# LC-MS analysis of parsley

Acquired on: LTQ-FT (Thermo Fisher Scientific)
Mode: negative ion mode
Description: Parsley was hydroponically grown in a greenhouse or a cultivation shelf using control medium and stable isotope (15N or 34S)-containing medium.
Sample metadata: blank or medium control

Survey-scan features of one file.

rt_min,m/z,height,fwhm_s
92.17,581.6013,4.0e3,30
92.17,526.2118,3.3e3,18
92.17,334.8652,1.0e3,101
92.22,736.6871,2.5e3,15
92.22,409.2680,1.1e3,33
92.27,649.9955,3.5e3,43
92.27,526.1880,3.5e3,36
92.27,613.8819,2.7e3,36
92.27,854.4884,2.2e3,21
92.27,381.0311,2.0e3,27
92.27,1381.1881,2.0e3,27
92.27,1104.9648,1.9e3,42
92.27,794.4765,1.4e3,21
92.27,334.8490,1.4e3,30
92.27,356.4519,1.4e3,36
92.32,552.5067,1.8e3,82
92.37,581.5827,3.1e3,37
92.37,526.1964,2.7e3,61
92.37,613.8921,2.2e3,64
92.37,334.8534,8.7e2,82
92.42,480.4354,2.7e3,18
92.42,736.6603,2.6e3,21
92.42,552.4967,2.3e3,40
92.42,409.2608,1.5e3,18
92.42,789.2779,1.4e3,39
92.42,502.2733,1.2e3,30
92.42,920.8143,1.0e3,33
92.47,613.9042,2.9e3,36
92.47,736.6782,2.4e3,46
92.47,552.5140,2.4e3,30
92.47,442.0176,2.1e3,82
92.47,1381.2384,2.0e3,49
92.47,409.2756,2.0e3,52
92.47,1105.0038,1.9e3,58
92.47,850.0076,1.7e3,24
92.47,356.4619,1.6e3,33
92.47,381.0489,1.5e3,70
92.47,502.2905,1.3e3,128
92.47,789.2965,1.3e3,24
92.47,826.9557,1.3e3,21
92.47,751.7777,9.9e2,280
92.52,526.2045,4.0e3,52
92.52,480.4521,3.0e3,61
92.52,334.8609,1.5e3,52
92.52,315.7302,1.1e3,174
92.52,394.6558,9.1e2,82
92.62,480.4456,2.2e3,18
92.62,1004.5555,1.4e3,52
92.62,355.2857,1.2e3,52
92.62,334.8570,9.1e2,82
92.62,613.3966,8.4e2,64
92.67,650.0302,2.6e3,18
92.67,613.9386,9.6e2,18
92.72,327.1639,8.8e2,82
92.72,743.4658,8.6e2,166
92.77,526.2090,4.2e3,28
92.77,650.0178,4.0e3,64
92.77,381.0521,1.6e3,34
92.83,581.5994,4.2e3,34
92.83,613.9079,3.3e3,24
92.83,552.5197,2.3e3,28
92.83,334.8644,1.4e3,24
92.83,425.0156,1.0e3,85
92.88,334.8679,1.0e3,31
92.93,442.0126,1.9e3,12
92.93,299.2595,1.1e3,132
92.98,1227.8111,1.1e3,18
93.13,480.4517,2.4e3,33
93.13,442.0164,1.5e3,33
93.23,736.6904,3.0e3,27
93.23,690.6496,3.0e3,42
93.23,356.4739,1.7e3,33
93.23,613.8984,1.7e3,15
93.23,408.2690,1.4e3,76
93.23,675.3878,9.1e2,237
93.23,559.8900,8.3e2,67
93.29,613.9320,2.9e3,48
93.29,480.4701,2.6e3,15
93.29,381.0628,1.2e3,82
93.29,460.4464,9.7e2,30
93.29,831.9507,8.2e2,175
93.34,1381.2682,2.4e3,55
93.34,1105.0219,2.3e3,15
93.34,850.0365,2.2e3,55
93.34,758.5003,1.7e3,15
93.34,920.8753,1.6e3,67
93.34,409.2864,1.4e3,82
93.34,334.8735,1.3e3,94
93.34,736.7241,1.1e3,21
93.34,788.4399,8.6e2,15
93.34,518.7166,8.5e2,290
93.34,394.6694,8.3e2,67
93.39,613.9249,3.8e3,33
93.39,480.4642,3.5e3,39
93.39,480.4581,3.5e3,27
93.39,736.7113,3.4e3,54
93.39,690.6605,3.3e3,55
93.39,1105.0382,2.6e3,43
93.39,442.0222,2.3e3,21
93.39,381.0545,1.9e3,33
93.39,1004.5898,1.9e3,67
93.39,334.8682,1.9e3,39
93.39,524.1934,1.9e3,12
93.39,789.3224,1.8e3,58
93.39,442.0280,1.8e3,61
93.39,570.1989,1.6e3,15
93.39,381.0590,1.5e3,42
93.39,836.4771,1.4e3,18
93.39,774.4964,1.4e3,18
93.39,1348.9354,1.3e3,183
93.39,751.7779,1.2e3,18
93.39,425.0281,1.1e3,33
93.39,516.2365,9.4e2,108
93.39,1365.9768,8.7e2,61
93.39,563.5449,8.7e2,43
93.39,519.9663,8.3e2,73
93.39,521.0951,8.0e2,48
93.44,613.9152,3.5e3,39
93.44,552.5243,2.8e3,45
93.44,409.2810,2.0e3,39
93.44,356.4694,1.9e3,36
93.44,502.2974,1.8e3,42
93.44,315.7318,1.3e3,45
93.44,394.6623,1.0e3,73
93.44,460.4392,9.1e2,30
93.44,541.3749,8.7e2,125
93.44,507.2735,8.6e2,152
93.49,381.0503,8.3e2,24
93.59,613.9418,1.3e3,42
93.59,678.5530,9.8e2,85
93.59,315.7390,8.9e2,82
93.59,451.3070,8.3e2,30
93.64,442.0335,1.7e3,48
93.64,1227.8286,1.2e3,24
93.64,356.4789,1.2e3,70
93.64,551.5051,9.9e2,63
93.64,581.6428,8.8e2,21
93.69,1114.1278,8.8e2,81
93.69,832.5055,7.9e2,60
93.74,690.6728,2.4e3,27
93.74,502.3110,1.2e3,63
93.74,334.8768,1.2e3,15
93.74,526.2410,1.1e3,33
93.74,480.4828,1.0e3,12
93.79,581.6194,3.9e3,60
93.79,526.2295,3.6e3,33
93.79,442.9737,1.2e3,39
93.79,455.3383,9.1e2,82
93.79,251.0717,8.0e2,184
93.84,408.2688,1.5e3,36
93.89,581.6270,3.4e3,21
93.89,650.0471,3.2e3,18
93.89,480.4756,2.1e3,36
93.89,442.0386,1.6e3,21
93.89,409.2952,1.1e3,27
93.89,381.0711,1.1e3,24
93.89,356.4857,1.1e3,24
93.99,502.3031,1.1e3,24
93.99,743.5028,8.6e2,60
94.04,736.7030,2.5e3,27
94.04,408.2688,1.8e3,12
94.04,369.3014,1.1e3,24
94.04,397.3327,9.1e2,85
94.09,581.5821,3.6e3,15
94.09,526.1953,3.3e3,15
94.09,732.4536,9.4e2,54
94.19,334.8648,9.5e2,45
94.24,507.4788,2.1e3,251
94.24,408.2689,1.5e3,30
94.29,526.2040,3.9e3,18
94.29,613.9010,3.0e3,24
94.29,480.4490,2.8e3,18
94.29,552.5137,2.2e3,18
94.29,442.0146,1.9e3,21
94.29,381.0478,1.6e3,27
94.29,502.2863,1.4e3,18
94.29,315.7260,1.1e3,24
94.29,394.6569,8.0e2,18
94.34,650.0118,3.8e3,24
94.34,736.6773,2.7e3,18
94.34,690.6362,2.6e3,24
94.34,850.0053,1.7e3,36
94.34,789.2954,1.2e3,24
94.34,353.2701,9.8e2,78
94.34,1026.9437,9.1e2,72
94.39,526.1968,2.9e3,12
94.39,581.5846,2.7e3,9
94.39,480.4415,2.0e3,12
94.39,552.5058,2.0e3,36
94.39,442.0070,1.6e3,15
94.39,334.8564,1.3e3,36
94.39,356.4605,1.3e3,24
94.39,381.0434,1.3e3,42
94.39,220.7944,8.5e2,39
94.39,502.2794,8.1e2,12
94.44,581.5748,3.0e3,15
94.44,649.9905,2.9e3,24
94.44,526.1876,2.8e3,42
94.44,552.4974,1.6e3,12
94.44,781.9541,9.4e2,63
